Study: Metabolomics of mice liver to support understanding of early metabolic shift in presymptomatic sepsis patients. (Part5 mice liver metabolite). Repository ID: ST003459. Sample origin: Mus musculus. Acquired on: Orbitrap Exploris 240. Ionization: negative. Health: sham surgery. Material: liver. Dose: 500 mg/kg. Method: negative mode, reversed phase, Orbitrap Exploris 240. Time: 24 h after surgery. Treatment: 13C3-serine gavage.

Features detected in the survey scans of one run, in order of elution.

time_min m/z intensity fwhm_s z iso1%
8.50 350.125 1.7e5 3 - -
8.50 401.123 1.1e5 3 - -
8.50 223.901 9.9e4 14 - -
8.50 792.690 9.6e4 62 - -
8.50 187.861 9.5e4 61 - -
8.50 216.864 7.4e4 36 - -
8.50 235.858 6.1e4 33 - -
8.51 333.136 1.6e5 3 - -
8.51 245.887 6.5e4 56 - -
8.51 216.883 6.4e4 30 - -
8.51 155.897 5.4e4 17 - -
8.51 479.066 5.1e4 3 - -
8.51 207.931 4.6e4 58 - -
8.52 123.902 2.1e5 58 - -
8.52 243.890 1.9e5 62 - -
8.52 205.014 6.6e4 53 - -
8.52 353.849 6.3e4 45 - -
8.52 146.931 6.2e4 56 - -
8.52 171.879 4.8e4 47 - -
8.54 182.897 1.6e5 72 - -
8.54 378.918 9.5e4 72 - -
8.54 220.896 9.3e4 56 - -
8.54 247.902 8.0e4 49 - -
8.54 297.827 7.7e4 58 - -
8.54 173.909 7.7e4 49 - -
8.54 318.798 4.8e4 17 - -
8.55 226.892 1.7e5 53 - -
8.55 365.140 1.4e5 8 - -
8.55 174.908 7.6e4 47 - -
8.55 349.867 5.6e4 31 - -
8.55 586.818 4.9e4 24 - -
8.56 133.907 1.6e5 55 - -
8.56 224.909 5.4e4 50 - -
8.56 511.071 5.0e4 7 - -
8.56 212.921 4.5e4 20 - -
8.56 443.083 4.5e4 8 - -
8.56 294.869 4.5e4 68 - -
8.57 382.131 6.7e4 5 - -
8.57 433.128 6.1e4 7 - -
8.57 327.831 5.5e4 9 - -
8.57 278.890 5.1e4 47 - -
8.58 316.801 6.3e4 60 - -
8.59 238.875 3.3e5 53 - -
8.59 207.837 2.8e5 52 - -
8.59 169.925 2.4e5 57 - -
8.59 91.912 1.6e5 48 - -
8.59 233.861 8.8e4 47 - -
8.59 184.856 5.1e4 36 - -
8.59 295.882 5.0e4 27 - -
8.59 497.850 4.9e4 48 - -
8.59 519.778 4.8e4 49 - -
8.60 203.886 2.6e5 55 - -
8.60 279.906 2.2e5 53 - -
8.60 252.916 1.9e5 53 - -
8.60 228.846 1.5e5 48 - -
8.60 238.937 1.4e5 45 - -
8.60 240.872 1.3e5 52 - -
8.60 114.918 1.1e5 58 - -
8.60 209.834 1.0e5 38 - -
8.60 229.874 1.0e5 60 - -
8.60 242.887 8.9e4 41 - -
8.60 207.968 7.1e4 58 - -
8.60 375.843 6.8e4 62 - -
8.60 190.934 6.3e4 49 - -
8.60 183.856 6.1e4 11 - -
8.60 162.893 6.1e4 34 - -
8.60 200.859 5.6e4 6 - -
8.60 241.914 5.4e4 7 - -
8.60 141.913 5.1e4 56 - -
8.60 523.775 5.0e4 60 - -
8.60 187.873 4.8e4 16 - -
8.60 747.692 4.7e4 57 - -
8.60 147.947 4.5e4 16 - -
8.60 410.812 4.5e4 59 - -
8.61 233.155 5.2e4 5 - -
8.62 149.887 1.8e5 62 - -
8.62 339.807 5.5e4 49 - -
8.63 371.901 8.4e4 72 - -
8.63 103.920 5.5e4 56 - -
8.63 155.897 4.5e4 10 - -
8.65 223.902 1.1e5 5 - -
8.65 193.857 5.3e4 49 - -
8.65 207.976 5.2e4 57 - -
8.66 205.883 5.3e4 53 - -
8.66 526.851 5.2e4 61 - -
8.67 209.923 7.7e4 35 - -
8.67 484.834 4.7e4 13 - -
8.68 556.764 5.0e4 32 - -
8.69 313.239 2.5e5 3 1 17
8.69 458.161 1.3e5 3 - -
8.69 448.132 8.6e4 4 - -
8.69 453.787 6.8e4 52 - -
8.70 150.876 1.4e5 51 - -
8.70 122.894 1.0e5 49 - -
8.70 223.901 9.5e4 5 - -
8.70 136.902 6.1e4 47 - -
8.72 223.902 1.0e5 4 - -
8.72 170.910 5.9e4 41 - -
8.73 656.715 8.3e4 48 - -
8.73 670.780 7.0e4 42 - -
8.73 175.962 5.8e4 22 - -
8.73 269.877 5.2e4 43 - -
8.73 604.792 4.7e4 60 - -
8.73 256.868 4.6e4 41 - -
8.74 242.944 1.6e5 70 - -
8.74 219.951 1.0e5 24 - -
8.74 602.792 9.7e4 63 - -
8.74 488.829 8.0e4 54 - -
8.74 406.847 6.0e4 75 - -
8.74 175.910 4.8e4 56 - -
8.75 303.913 1.5e5 56 - -
8.75 466.816 8.0e4 47 - -
8.75 593.795 4.8e4 53 - -
8.77 388.155 1.4e5 3 - -
8.79 569.206 2.1e5 3 - -
8.79 217.952 1.1e5 5 - -
8.79 544.204 8.6e4 5 - -
8.79 615.194 7.6e4 5 - -
8.79 101.981 6.3e4 10 - -
8.79 463.890 5.0e4 14 - -
8.79 380.922 5.0e4 22 - -
8.79 141.936 4.5e4 7 - -
8.80 559.237 2.8e5 4 1 28
8.80 693.211 2.4e5 5 1 37
8.80 410.299 2.1e5 4 - -
8.80 527.275 1.9e5 5 1 29
8.80 560.182 1.5e5 4 - -
8.80 565.238 1.3e5 4 - -
8.80 647.205 1.2e5 4 1 45
8.80 469.264 1.1e5 4 - -
8.80 494.228 1.1e5 4 - -
8.80 793.135 9.9e4 6 1 72
8.80 569.306 9.0e4 3 - -
8.80 186.934 8.5e4 5 - -
8.80 611.155 8.3e4 4 - -
8.80 945.523 7.9e4 3 - -
8.80 687.193 7.6e4 4 - -
8.80 573.218 7.4e4 5 - -
8.80 669.162 6.6e4 5 - -
8.80 683.256 6.4e4 5 - -
8.80 557.198 6.2e4 4 - -
8.80 442.166 6.0e4 4 - -
8.80 633.226 5.7e4 4 - -
8.80 948.485 5.5e4 3 - -
8.80 572.147 5.5e4 4 - -
8.80 191.932 5.3e4 33 - -
8.80 803.092 5.3e4 3 - -
8.80 84.991 4.5e4 4 - -
8.81 923.543 3.2e5 3 1 50
8.81 421.227 2.8e5 5 1 15
8.81 579.218 2.8e5 4 1 33
8.81 541.264 2.8e5 4 1 23
8.81 859.596 2.5e5 3 - -
8.81 456.304 2.2e5 3 - -
8.81 725.148 2.1e5 4 1 33
8.81 913.586 2.0e5 4 1 63
8.81 609.251 1.8e5 4 - -
8.81 496.284 1.6e5 3 - -
8.81 523.289 1.6e5 3 - -
8.81 703.166 1.6e5 4 1 51
8.81 403.953 1.5e5 6 1 27
8.81 501.202 1.5e5 3 - -
8.81 203.082 1.5e5 5 - -
8.81 118.993 1.4e5 8 - -
8.81 620.222 1.3e5 4 1 48
8.81 110.976 1.2e5 5 - -
8.81 715.202 1.2e5 4 - -
8.81 203.087 1.1e5 5 - -
8.81 598.239 1.1e5 3 1 52
8.81 692.204 1.1e5 5 - -
8.81 555.239 1.0e5 3 - -
8.81 102.934 8.7e4 8 - -
8.81 677.239 8.4e4 4 - -
8.81 509.236 8.0e4 3 - -
8.81 561.174 7.8e4 5 - -
8.81 396.146 7.0e4 5 - -
8.81 555.195 6.9e4 3 - -
8.81 936.518 6.7e4 3 - -
8.81 655.166 6.2e4 3 - -
8.81 175.942 5.8e4 16 - -
8.81 553.213 5.4e4 3 - -
8.81 187.097 5.2e4 8 - -
8.81 629.220 5.2e4 3 - -
8.81 455.312 4.5e4 3 - -
8.82 721.487 2.4e5 2 - -
8.82 559.176 2.3e5 5 - -
8.82 615.268 2.0e5 5 1 36
8.82 624.215 1.9e5 5 - -
8.82 188.941 1.5e5 9 - -
8.82 761.198 1.4e5 5 1 42
8.82 390.907 1.2e5 8 - -
8.82 229.937 1.2e5 6 - -
8.82 376.891 1.1e5 9 - -
8.82 353.200 8.4e4 3 - -
8.82 755.181 8.0e4 4 - -
8.82 647.132 6.7e4 5 - -
8.82 935.513 6.1e4 3 - -
8.82 293.179 5.9e4 3 - -
8.82 764.133 5.3e4 4 - -
8.82 152.978 5.1e4 5 - -
